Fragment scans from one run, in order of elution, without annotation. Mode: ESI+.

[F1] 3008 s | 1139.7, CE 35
```text
Peak: 1010.5 / 5
Peak: 1053.6 / 3
Peak: 1081.6 / 100
Peak: 1121.6 / 38
```

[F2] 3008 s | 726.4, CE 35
```text
Peak: 360.3 / 5
Peak: 514.7 / 8
Peak: 515.8 / 10
Peak: 541.1 / 6
Peak: 608.0 / 13
Peak: 609.3 / 100
Peak: 622.0 / 7
Peak: 643.5 / 6
Peak: 707.7 / 12
Peak: 708.4 / 7
```

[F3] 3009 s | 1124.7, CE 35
```text
Peak: 994.6 / 8
Peak: 995.6 / 7
Peak: 1037.7 / 3
Peak: 1038.6 / 4
Peak: 1065.6 / 92
Peak: 1066.6 / 100
Peak: 1095.6 / 3
Peak: 1096.7 / 3
Peak: 1105.7 / 22
Peak: 1106.6 / 28
```

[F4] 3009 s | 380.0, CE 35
```text
Peak: 311.9 / 100
```

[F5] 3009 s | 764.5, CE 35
```text
Peak: 337.3 / 17
Peak: 387.2 / 22
Peak: 500.9 / 19
Peak: 567.5 / 29
Peak: 585.4 / 100
Peak: 652.5 / 14
Peak: 705.2 / 25
Peak: 729.2 / 20
Peak: 745.5 / 31
Peak: 746.5 / 29
```

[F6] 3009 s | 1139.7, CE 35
```text
Peak: 1010.6 / 3
Peak: 1053.7 / 3
Peak: 1081.6 / 100
Peak: 1082.7 / 2
Peak: 1111.7 / 3
Peak: 1121.6 / 36
```

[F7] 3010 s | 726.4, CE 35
```text
Peak: 515.1 / 10
Peak: 608.4 / 28
Peak: 609.4 / 100
Peak: 613.3 / 10
Peak: 614.6 / 10
Peak: 670.9 / 10
Peak: 691.8 / 12
Peak: 708.5 / 8
Peak: 709.3 / 8
Peak: 710.8 / 11
```

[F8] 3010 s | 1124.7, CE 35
```text
Peak: 994.6 / 5
Peak: 995.6 / 7
Peak: 1038.7 / 3
Peak: 1065.6 / 65
Peak: 1066.6 / 100
Peak: 1096.7 / 4
Peak: 1105.6 / 14
Peak: 1106.6 / 23
```

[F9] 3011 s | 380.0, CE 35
```text
Peak: 311.9 / 100
```

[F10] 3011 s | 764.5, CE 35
```text
Peak: 307.2 / 11
Peak: 433.3 / 9
Peak: 442.4 / 8
Peak: 553.2 / 12
Peak: 567.6 / 19
Peak: 585.4 / 100
Peak: 652.5 / 8
Peak: 729.1 / 12
Peak: 745.6 / 12
Peak: 746.5 / 8
```

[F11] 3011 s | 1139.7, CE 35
```text
Peak: 1010.6 / 3
Peak: 1053.6 / 3
Peak: 1081.6 / 100
Peak: 1111.7 / 3
Peak: 1121.6 / 39
```

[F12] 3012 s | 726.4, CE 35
```text
Peak: 380.4 / 8
Peak: 408.2 / 7
Peak: 506.7 / 9
Peak: 608.5 / 47
Peak: 609.4 / 100
Peak: 626.4 / 7
Peak: 627.5 / 15
Peak: 632.4 / 6
Peak: 640.5 / 7
Peak: 708.3 / 11
```

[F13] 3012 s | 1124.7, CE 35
```text
Peak: 994.6 / 6
Peak: 995.6 / 7
Peak: 1037.7 / 3
Peak: 1038.6 / 3
Peak: 1065.6 / 82
Peak: 1066.6 / 100
Peak: 1095.6 / 3
Peak: 1096.7 / 4
Peak: 1105.7 / 18
Peak: 1106.7 / 24
```

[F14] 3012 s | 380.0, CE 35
```text
Peak: 311.9 / 100
```

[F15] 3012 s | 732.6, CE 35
```text
Peak: 519.4 / 3
Peak: 552.5 / 6
Peak: 570.4 / 100
Peak: 611.0 / 7
Peak: 646.3 / 3
Peak: 714.5 / 11
Peak: 715.3 / 4
```

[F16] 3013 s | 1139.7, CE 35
```text
Peak: 1010.7 / 4
Peak: 1053.6 / 3
Peak: 1081.5 / 100
Peak: 1111.7 / 3
Peak: 1121.6 / 40
```

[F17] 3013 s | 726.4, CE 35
```text
Peak: 335.6 / 9
Peak: 487.8 / 8
Peak: 515.0 / 8
Peak: 528.4 / 9
Peak: 609.3 / 100
Peak: 611.1 / 11
Peak: 614.5 / 9
Peak: 627.5 / 22
Peak: 629.0 / 8
Peak: 708.5 / 11
```

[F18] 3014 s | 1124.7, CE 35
```text
Peak: 994.7 / 8
Peak: 995.6 / 7
Peak: 1037.7 / 4
Peak: 1038.7 / 4
Peak: 1065.7 / 85
Peak: 1066.7 / 100
Peak: 1095.7 / 3
Peak: 1096.8 / 3
Peak: 1105.7 / 21
Peak: 1106.7 / 26
```

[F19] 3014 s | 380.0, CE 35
```text
Peak: 311.9 / 100
```

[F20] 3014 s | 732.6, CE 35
```text
Peak: 552.5 / 7
Peak: 570.4 / 100
Peak: 611.1 / 3
Peak: 714.5 / 5
Peak: 715.3 / 2
```

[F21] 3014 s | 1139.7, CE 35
```text
Peak: 1010.5 / 5
Peak: 1081.5 / 100
Peak: 1111.7 / 2
Peak: 1121.6 / 39
```

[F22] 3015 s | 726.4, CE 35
```text
Peak: 443.5 / 13
Peak: 515.6 / 12
Peak: 527.4 / 19
Peak: 608.9 / 67
Peak: 609.5 / 100
Peak: 613.7 / 16
Peak: 627.4 / 27
Peak: 645.8 / 13
Peak: 679.6 / 20
Peak: 707.5 / 13
```

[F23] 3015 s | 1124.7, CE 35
```text
Peak: 994.6 / 5
Peak: 995.6 / 7
Peak: 1037.7 / 3
Peak: 1038.7 / 5
Peak: 1065.7 / 72
Peak: 1066.6 / 100
Peak: 1095.8 / 3
Peak: 1096.7 / 3
Peak: 1105.7 / 15
Peak: 1106.7 / 27
```

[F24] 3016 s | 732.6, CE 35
```text
Peak: 552.5 / 10
Peak: 570.4 / 100
Peak: 714.3 / 4
Peak: 715.2 / 3
```

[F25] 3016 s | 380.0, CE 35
```text
Peak: 312.0 / 100
```

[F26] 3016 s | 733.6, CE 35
```text
Peak: 378.1 / 4
Peak: 535.3 / 7
Peak: 553.7 / 6
Peak: 570.4 / 13
Peak: 571.5 / 100
Peak: 673.4 / 5
Peak: 713.9 / 4
Peak: 715.4 / 9
Peak: 716.2 / 17
Peak: 733.4 / 4
```

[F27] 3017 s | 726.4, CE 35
```text
Peak: 381.3 / 6
Peak: 416.3 / 5
Peak: 449.3 / 6
Peak: 609.1 / 100
Peak: 610.5 / 8
Peak: 613.5 / 6
Peak: 627.5 / 14
Peak: 628.6 / 10
Peak: 681.1 / 15
Peak: 707.4 / 23
```

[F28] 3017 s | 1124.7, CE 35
```text
Peak: 864.5 / 2
Peak: 994.5 / 4
Peak: 995.6 / 7
Peak: 1038.5 / 4
Peak: 1065.6 / 50
Peak: 1066.6 / 100
Peak: 1096.6 / 3
Peak: 1105.8 / 14
Peak: 1106.7 / 24
```

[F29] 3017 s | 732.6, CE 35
```text
Peak: 552.6 / 8
Peak: 570.4 / 100
Peak: 714.4 / 4
```

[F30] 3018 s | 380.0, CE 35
```text
Peak: 311.9 / 100
```
